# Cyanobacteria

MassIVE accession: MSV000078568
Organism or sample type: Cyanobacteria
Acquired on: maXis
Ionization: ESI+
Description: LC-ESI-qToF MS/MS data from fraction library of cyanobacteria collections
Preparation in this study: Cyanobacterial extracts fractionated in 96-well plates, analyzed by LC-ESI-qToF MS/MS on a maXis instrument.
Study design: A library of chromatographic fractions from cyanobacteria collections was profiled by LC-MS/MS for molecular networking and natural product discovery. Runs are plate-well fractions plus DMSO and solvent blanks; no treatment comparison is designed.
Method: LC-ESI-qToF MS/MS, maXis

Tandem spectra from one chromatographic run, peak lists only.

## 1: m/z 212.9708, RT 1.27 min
97.994;23  106.999;19  108.000;8  116.006;6  121.001;5  125.843;5  129.052;6  136.979;6  137.001;93  140.071;6  146.007;100  147.000;6  166.918;6  167.914;5  176.008;19  177.007;7  178.926;6  195.134;6

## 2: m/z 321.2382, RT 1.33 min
158.119;9  162.974;100  163.976;13  164.972;11  166.969;7  180.983;33  195.067;7  227.088;7  227.172;10  240.989;27  241.976;7  241.988;7  242.984;12  244.269;7  244.988;8  260.002;9  280.977;7  291.938;8

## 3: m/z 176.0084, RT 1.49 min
97.994;100  98.995;11  99.988;11  101.003;22  107.000;49  107.092;6  107.998;13  116.005;28  117.008;8  125.007;7  129.989;7  134.954;10  137.002;54  137.999;13  146.007;27  147.005;11  150.955;6  174.132;6

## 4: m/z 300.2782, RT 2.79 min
82.997;5  140.143;16  162.974;6  171.130;4  176.155;4  179.961;4  180.105;5  180.984;5  183.969;4  209.157;5  221.112;6  242.007;4  259.165;4  261.005;4  264.084;4  265.989;4  298.050;4  300.276;100

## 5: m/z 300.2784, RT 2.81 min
140.144;8  164.114;4  175.037;4  177.081;4  189.085;4  203.115;4  211.063;5  221.120;8  222.999;4  223.094;6  225.115;5  227.182;5  240.988;5  254.036;4  259.021;4  264.237;4  298.168;4  300.278;100

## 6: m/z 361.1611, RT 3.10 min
107.047;9  125.068;11  137.031;8  137.061;10  161.099;9  163.116;10  191.146;9  205.092;12  207.135;9  222.998;8  225.170;9  261.147;9  318.941;9  338.109;11  345.013;8  359.163;10  359.177;10  361.161;100

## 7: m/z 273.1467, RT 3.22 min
131.042;7  147.085;8  147.118;6  160.133;11  163.112;9  194.990;12  195.953;8  196.114;7  203.106;22  215.110;7  225.149;6  231.177;7  233.151;7  243.138;7  253.142;7  255.176;7  271.187;28  273.146;100

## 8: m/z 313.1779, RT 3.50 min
52.970;9  109.102;7  123.030;12  130.994;8  140.982;8  148.903;7  159.039;8  219.089;8  227.184;7  229.051;8  237.173;7  251.094;7  263.102;9  278.212;8  301.122;9  311.139;8  311.165;13  313.179;100

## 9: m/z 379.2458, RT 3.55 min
153.048;5  153.131;6  191.109;5  220.098;5  221.100;6  225.066;8  227.092;5  239.203;5  290.087;5  299.160;5  314.064;5  315.192;5  317.190;5  321.105;5  370.053;5  377.142;5  377.231;9  379.244;100

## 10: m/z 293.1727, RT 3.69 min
135.094;3  152.025;3  160.133;12  161.134;8  162.147;4  173.138;4  186.024;3  192.861;3  213.077;4  214.180;3  217.154;3  219.066;4  219.101;4  273.221;10  274.218;5  291.150;5  291.191;5  293.172;100

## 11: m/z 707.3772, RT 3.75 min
158.961;8  207.971;6  239.813;8  292.192;8  294.168;7  377.900;8  435.190;9  437.194;100  438.199;20  439.199;11  512.097;7  519.138;9  530.830;7  533.819;7  536.674;7  571.197;7  573.974;7  590.271;7

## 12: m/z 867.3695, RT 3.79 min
158.971;3  206.891;3  222.888;4  284.131;3  340.976;3  405.188;3  437.194;7  438.188;3  452.853;3  453.167;100  454.169;43  455.165;12  456.175;3  457.206;4  509.191;3  555.106;3  568.745;3  687.472;3

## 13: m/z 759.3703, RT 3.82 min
109.066;7  205.120;7  237.146;9  301.212;7  347.086;7  367.206;7  437.194;100  438.198;27  438.252;14  439.184;7  441.073;7  441.169;7  457.172;7  481.894;8  505.207;7  515.264;7  560.103;7  677.977;7

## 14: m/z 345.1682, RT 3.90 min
134.076;4  149.056;4  149.096;4  151.116;4  160.134;3  179.054;3  198.131;3  200.154;3  224.976;3  226.945;3  231.135;4  264.965;4  266.162;3  281.181;3  303.198;3  343.144;4  343.217;4  345.168;100

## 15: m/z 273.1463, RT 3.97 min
135.082;21  141.072;8  143.083;10  145.102;17  146.101;10  157.099;13  159.117;9  171.119;8  189.125;9  191.142;11  199.112;9  203.106;8  211.143;10  213.163;9  215.145;10  255.177;9  271.130;14  273.147;100

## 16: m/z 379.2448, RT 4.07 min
109.064;7  115.038;8  152.030;7  195.090;9  196.089;7  197.091;7  203.016;7  235.097;8  237.143;8  305.100;8  317.208;7  331.223;7  338.174;9  339.170;8  377.147;7  377.230;27  377.284;7  379.246;100

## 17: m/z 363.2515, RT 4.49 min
158.964;12  169.100;7  177.092;7  209.153;6  213.967;7  227.959;6  237.155;8  250.102;6  284.934;7  301.181;6  306.935;6  317.223;8  323.119;7  332.039;6  351.983;6  361.190;10  361.231;6  363.252;100

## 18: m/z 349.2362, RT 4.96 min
160.125;9  165.095;9  181.096;12  198.134;9  214.984;11  248.972;10  271.162;12  271.207;13  283.099;9  287.169;10  292.097;9  292.931;14  301.226;9  308.971;10  347.177;11  347.217;26  347.253;14  349.237;100

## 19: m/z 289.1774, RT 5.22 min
95.048;5  120.103;9  135.080;5  147.118;7  151.035;5  180.832;8  205.055;9  209.049;5  214.153;6  216.976;6  219.092;5  237.909;5  239.120;6  267.104;6  269.176;5  269.265;5  287.160;13  289.177;100

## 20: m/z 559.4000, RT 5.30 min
135.078;5  177.041;5  235.209;5  271.238;5  285.062;5  287.918;5  289.125;5  289.177;54  290.183;18  291.164;5  291.910;5  292.890;5  293.209;100  294.203;5  295.102;5  356.905;5  370.229;5  395.001;4

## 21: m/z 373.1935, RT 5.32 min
150.947;9  173.052;10  191.145;8  201.100;9  220.937;10  249.180;7  265.976;9  291.159;8  293.208;100  294.211;41  295.211;8  299.215;8  304.009;9  309.169;10  323.155;8  330.253;8  355.212;10  371.216;8

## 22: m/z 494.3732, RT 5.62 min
125.101;6  137.152;6  260.185;6  304.209;9  309.173;15  310.178;8  310.740;6  318.228;15  319.233;9  327.179;10  327.237;15  327.732;9  336.241;100  336.741;50  337.208;7  339.247;13  417.188;9  465.289;8

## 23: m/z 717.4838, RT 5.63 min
146.985;5  243.126;8  309.175;36  310.174;8  327.182;16  331.922;5  339.247;27  340.261;7  383.216;8  401.221;100  402.224;22  403.223;5  403.250;7  405.120;6  419.237;11  442.256;6  625.436;5  717.478;5

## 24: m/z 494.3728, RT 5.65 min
178.114;9  221.043;7  238.103;7  281.174;7  304.213;13  309.173;15  309.224;8  309.729;12  313.721;13  318.225;8  318.736;13  319.243;8  321.112;8  327.232;27  327.745;14  336.241;100  336.743;29  337.250;24

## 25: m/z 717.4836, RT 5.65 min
171.039;9  219.174;10  249.155;8  261.123;8  291.163;8  299.191;8  309.171;38  310.178;17  327.182;13  331.668;10  339.245;27  355.212;8  397.715;10  400.209;12  401.220;100  402.226;27  403.230;21  443.261;9

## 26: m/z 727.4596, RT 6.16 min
177.113;3  226.955;5  285.151;5  302.164;4  389.200;4  447.261;3  449.194;14  449.274;3  509.169;3  554.872;3  639.848;3  680.815;3  683.107;4  690.811;4  723.557;3  724.487;3  725.498;3  727.460;100

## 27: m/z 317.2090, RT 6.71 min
107.967;9  123.103;9  133.101;11  161.091;10  175.117;11  183.074;10  193.123;9  203.152;10  257.230;10  258.288;10  269.020;11  271.041;10  286.057;13  293.054;11  297.191;9  311.804;9  315.226;88  317.208;100

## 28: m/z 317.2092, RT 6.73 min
133.105;9  141.957;8  147.082;10  152.079;9  152.109;8  160.902;8  165.090;11  171.052;9  187.111;8  189.093;9  241.138;8  278.102;9  301.213;9  315.103;21  315.150;8  315.226;100  315.269;8  317.208;89

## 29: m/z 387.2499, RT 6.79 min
144.092;5  180.049;5  219.198;5  231.918;5  236.099;7  238.020;7  244.039;5  249.067;5  306.069;5  306.315;5  309.203;100  310.208;20  334.098;5  371.235;5  384.109;5  385.242;9  385.293;7  387.249;17

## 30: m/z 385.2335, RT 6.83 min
158.924;3  161.130;4  210.061;4  254.182;3  258.084;3  269.886;3  276.147;3  309.204;100  310.207;19  311.211;3  317.176;3  317.208;3  319.033;3  325.205;3  329.259;4  341.211;3  383.208;5  385.237;13

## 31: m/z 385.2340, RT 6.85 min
139.074;10  147.113;6  187.108;6  221.135;6  242.109;5  260.826;7  272.064;8  283.166;7  309.205;100  310.205;14  311.208;7  312.187;6  319.047;5  367.297;6  371.233;12  383.215;14  383.313;7

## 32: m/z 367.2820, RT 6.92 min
126.985;3  198.768;4  219.145;4  221.130;4  228.883;4  229.117;4  249.985;4  286.314;6  287.310;6  287.790;4  309.204;3  321.127;4  321.255;3  365.135;7  365.175;3  365.259;7  365.736;4  367.283;100

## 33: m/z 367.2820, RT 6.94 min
134.071;3  142.085;3  172.129;2  215.025;2  233.242;2  236.083;2  263.166;2  271.064;3  291.224;3  292.142;2  309.171;4  309.206;2  313.226;2  324.330;3  364.051;2  365.141;2  365.743;2  367.282;100

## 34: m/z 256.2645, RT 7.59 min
100.899;6  144.140;6  171.117;6  174.103;6  175.149;6  177.155;7  185.132;6  213.156;6  214.914;7  215.037;7  215.893;6  224.120;6  232.923;6  236.934;7  241.193;7  256.264;100

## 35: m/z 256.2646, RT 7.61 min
102.091;12  119.091;4  123.906;7  132.901;5  133.087;7  145.100;6  159.122;7  173.096;5  173.135;6  195.916;5  198.967;5  207.171;4  236.209;5  241.193;6  251.104;7  256.264;100

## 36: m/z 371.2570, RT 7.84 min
101.008;7  111.115;6  119.082;6  128.115;6  143.088;7  201.131;7  204.086;9  295.256;8  309.205;7  316.209;6  323.255;6  324.889;6  325.180;9  331.260;7  337.080;7  348.771;9  369.238;40  371.257;100

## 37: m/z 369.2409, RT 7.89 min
69.967;4  131.083;5  145.100;4  175.152;7  193.195;5  241.190;4  243.054;6  288.060;5  291.146;5  298.957;6  305.162;5  311.284;5  313.177;5  336.236;5  336.682;5  340.961;5  367.230;5  369.240;100

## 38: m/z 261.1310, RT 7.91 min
90.979;6  114.910;7  130.001;6  135.082;7  139.041;7  157.102;8  165.023;7  171.057;8  172.126;7  202.115;9  224.110;8  231.119;13  247.142;12  249.837;6  259.072;7  259.212;10  259.292;8  261.132;100

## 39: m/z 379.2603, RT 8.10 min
158.960;13  175.150;9  195.120;8  211.149;10  227.205;11  233.077;9  261.101;7  285.219;7  299.194;8  302.146;8  319.150;8  326.394;9  333.211;7  356.845;8  363.341;9  376.161;7  377.275;7  379.261;100

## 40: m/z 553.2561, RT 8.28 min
136.077;7  227.199;7  239.092;6  245.122;7  263.011;7  265.958;7  270.134;10  306.147;6  419.178;11  436.898;9  447.810;7  450.172;8  464.335;7  480.714;7  514.793;7  516.316;8  551.355;15  553.254;100

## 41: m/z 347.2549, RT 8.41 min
144.123;4  152.949;5  187.920;4  209.155;5  241.121;5  247.204;7  255.124;5  260.930;5  273.888;6  274.054;4  277.219;5  305.016;6  307.205;7  325.215;6  345.074;4  345.136;6  345.243;12  347.254;100

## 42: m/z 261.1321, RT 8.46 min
157.097;6  163.101;8  175.079;6  176.081;7  191.035;6  259.109;5  259.284;13  261.130;100

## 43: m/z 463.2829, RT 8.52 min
91.055;29  159.117;32  181.062;27  190.170;31  207.100;29  223.081;26  238.170;31  242.285;27  262.189;32  289.172;27  325.963;27  347.226;34  394.305;29  427.004;27  431.296;29  461.163;40  461.281;27  463.288;100

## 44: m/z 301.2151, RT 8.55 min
141.995;3  142.950;3  145.102;3  184.890;3  194.914;3  199.096;3  212.876;3  228.112;4  232.977;3  242.087;3  245.892;4  250.275;3  252.876;3  257.115;3  258.256;4  258.861;3  299.239;3  301.213;100

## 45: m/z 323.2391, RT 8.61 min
101.000;6  108.120;6  143.076;8  151.145;8  169.108;7  185.095;100  186.100;17  195.100;7  199.113;22  220.127;8  225.121;7  235.191;7  237.130;12  246.136;6  283.243;8  305.277;10  321.226;13  323.236;64

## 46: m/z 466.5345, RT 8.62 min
200.948;7  201.033;6  207.140;6  242.288;6  243.936;8  251.242;6  259.114;6  260.853;8  271.211;6  309.286;6  328.948;6  345.174;7  463.270;18  463.789;16  464.294;11  464.464;6  464.794;9  466.535;100

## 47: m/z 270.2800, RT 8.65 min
126.116;4  128.050;4  133.100;4  135.002;4  155.138;4  158.102;4  165.074;4  165.166;4  188.100;4  189.131;4  204.966;4  211.143;4  216.120;5  227.124;4  228.777;4  229.136;5  254.080;4  270.281;100

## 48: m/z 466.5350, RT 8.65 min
124.123;7  215.258;7  243.287;8  245.091;9  258.905;7  271.149;6  283.179;7  330.907;7  331.110;6  331.233;9  417.300;6  423.236;7  439.852;7  463.278;21  463.784;7  464.168;6  464.302;8  466.534;100

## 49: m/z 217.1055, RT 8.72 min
159.115;6  161.109;6  166.910;6  170.933;7  174.974;7  195.112;10  212.923;6  215.131;12  217.106;100

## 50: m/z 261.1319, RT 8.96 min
110.102;4  121.034;5  131.003;7  132.005;5  136.984;4  162.946;4  175.153;5  181.057;6  199.134;7  208.132;7  219.048;5  259.073;6  259.111;10  259.277;8  261.132;100

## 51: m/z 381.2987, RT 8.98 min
120.075;4  127.113;4  133.085;4  147.118;4  158.961;4  205.165;4  233.135;5  243.946;4  295.300;4  335.281;5  340.164;4  348.422;4  365.302;4  365.370;5  367.191;4  379.210;5  379.314;4  381.298;100

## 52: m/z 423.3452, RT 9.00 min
111.119;5  117.071;5  139.859;6  149.097;6  150.124;6  187.146;5  217.073;5  220.937;5  250.099;6  256.137;5  275.166;7  276.157;7  288.926;5  326.840;6  346.226;6  346.252;5  347.258;5  423.344;100

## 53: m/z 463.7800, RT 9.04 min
117.065;63  155.069;54  156.096;58  214.250;61  270.324;77  274.912;60  303.160;54  311.306;54  318.227;81  330.915;53  387.240;63  392.703;56  393.204;58  393.366;61  399.257;57  430.293;57  447.167;56  463.778;100

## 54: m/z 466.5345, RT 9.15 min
214.101;7  215.085;6  242.281;12  265.968;5  315.169;6  339.177;6  373.218;5  381.188;6  423.163;7  442.151;8  463.273;13  463.305;6  463.799;6  464.279;9  464.295;8  464.306;6  464.415;6  466.533;100

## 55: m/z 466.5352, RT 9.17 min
214.264;7  221.109;6  229.060;7  242.283;7  262.924;7  270.144;7  298.139;7  385.240;7  399.046;7  447.108;6  450.789;7  458.802;7  461.274;7  463.283;8  463.349;7  463.771;12  464.296;15  466.534;100

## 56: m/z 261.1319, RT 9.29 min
126.044;8  126.843;9  131.078;9  149.858;8  171.117;9  199.149;6  199.866;10  203.117;8  238.084;10  259.118;10  259.279;7  261.130;100

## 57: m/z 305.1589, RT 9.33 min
95.091;8  150.032;7  156.923;6  158.157;7  158.964;6  202.897;7  222.983;8  225.911;7  232.980;6  251.151;6  261.145;5  280.093;7  280.906;6  303.107;19  303.232;9  305.156;100

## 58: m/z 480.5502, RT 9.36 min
147.113;7  163.050;5  173.086;5  183.060;5  199.110;6  216.923;5  226.956;8  240.263;5  241.163;6  255.112;6  451.271;5  455.661;6  460.283;11  477.295;9  477.791;6  478.274;6  478.798;5  480.550;100

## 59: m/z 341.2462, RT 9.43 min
127.115;8  134.106;7  149.136;6  162.131;7  163.111;6  203.149;8  213.161;6  225.137;6  230.179;6  239.087;7  245.197;6  255.208;8  269.131;7  300.329;7  303.143;6  339.262;11  339.270;17  341.247;100

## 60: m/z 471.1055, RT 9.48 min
116.054;13  129.987;6  135.004;6  158.964;5  172.114;27  173.114;6  173.148;6  199.160;7  214.072;7  245.081;6  255.144;5  266.967;5  329.165;6  429.285;7  469.288;17  469.392;6  469.542;6  471.104;100

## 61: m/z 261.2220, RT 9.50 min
132.049;40  141.074;39  145.102;34  151.145;39  159.117;100  162.134;43  163.923;43  163.989;33  183.950;34  199.135;41  215.054;41  215.755;69  217.195;46  222.205;50  243.215;45  259.082;41  259.120;46  259.281;71

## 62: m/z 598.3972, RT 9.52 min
134.092;11  177.115;13  267.146;12  274.229;11  301.222;11  329.249;12  355.268;13  380.280;12  387.298;11  430.069;10  488.835;11  566.892;10  587.905;11  595.376;64  595.860;10  595.925;12  596.386;15  598.396;100

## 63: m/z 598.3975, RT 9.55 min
163.096;13  187.122;16  188.106;16  226.951;46  257.243;14  329.255;25  336.262;18  356.240;13  467.299;13  495.785;15  497.217;14  587.924;13  595.381;78  595.443;30  595.922;32  596.302;22  596.386;32  598.398;100

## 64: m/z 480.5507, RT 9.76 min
97.101;3  248.158;4  256.303;3  275.166;3  309.157;3  345.009;4  347.872;4  357.222;3  360.109;3  363.179;3  367.306;3  372.827;3  387.800;3  414.334;4  441.290;3  478.279;4  478.327;4  480.550;100

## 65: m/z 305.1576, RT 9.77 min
172.096;8  183.994;7  186.891;5  189.101;8  189.129;7  200.861;7  212.233;7  236.123;7  245.749;7  302.132;7  303.098;6  305.159;100

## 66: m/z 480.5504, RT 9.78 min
185.040;2  187.081;3  199.093;2  252.879;3  256.310;3  273.087;2  294.931;2  301.074;3  303.892;3  327.182;2  438.789;3  440.509;2  441.288;4  441.336;2  448.321;2  472.481;3  478.771;3  480.552;100

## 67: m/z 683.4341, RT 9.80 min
189.087;7  198.950;7  226.943;8  289.180;7  317.985;7  345.171;8  377.143;8  415.230;10  421.123;7  432.260;7  432.310;7  566.897;8  573.746;7  625.417;7  635.321;7  651.902;7  660.426;7  683.433;100

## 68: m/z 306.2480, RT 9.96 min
100.120;98  212.230;87  240.909;85  265.136;100  304.131;87  304.305;72

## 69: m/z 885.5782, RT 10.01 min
133.066;7  189.016;6  226.952;14  238.951;6  291.155;6  301.137;9  379.162;7  410.466;9  413.265;26  414.273;17  451.274;6  495.297;100  496.236;6  496.307;37  655.120;6  815.495;8  882.629;8  885.578;9

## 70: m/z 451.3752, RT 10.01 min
200.945;7  221.786;7  301.142;7  348.160;9  373.752;7  381.316;8  411.493;9  413.266;53  414.267;7  449.210;9  449.247;8  449.295;7  451.374;100

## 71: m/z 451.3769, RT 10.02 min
173.096;7  225.092;9  226.956;8  293.214;7  351.205;9  369.226;9  381.302;7  385.443;8  393.205;6  413.264;39  414.258;4  448.215;6  448.286;6  448.763;6  449.194;7  451.375;100

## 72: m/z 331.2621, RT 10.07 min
121.102;6  181.118;6  233.092;8  258.960;7  261.133;6  265.963;17  272.136;9  329.081;5  329.155;5  329.247;9  331.260;100

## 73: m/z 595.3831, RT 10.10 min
111.117;11  142.059;9  177.110;8  195.045;9  199.099;11  253.880;14  284.302;9  285.297;10  320.869;9  461.898;8  495.368;9  506.777;9  515.349;10  546.320;9  548.290;8  592.313;9  592.419;8  595.380;100

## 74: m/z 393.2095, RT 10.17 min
147.981;11  149.022;9  159.909;7  175.957;8  226.966;11  312.194;8  329.240;7  383.239;8  390.229;7  391.260;8  393.208;100
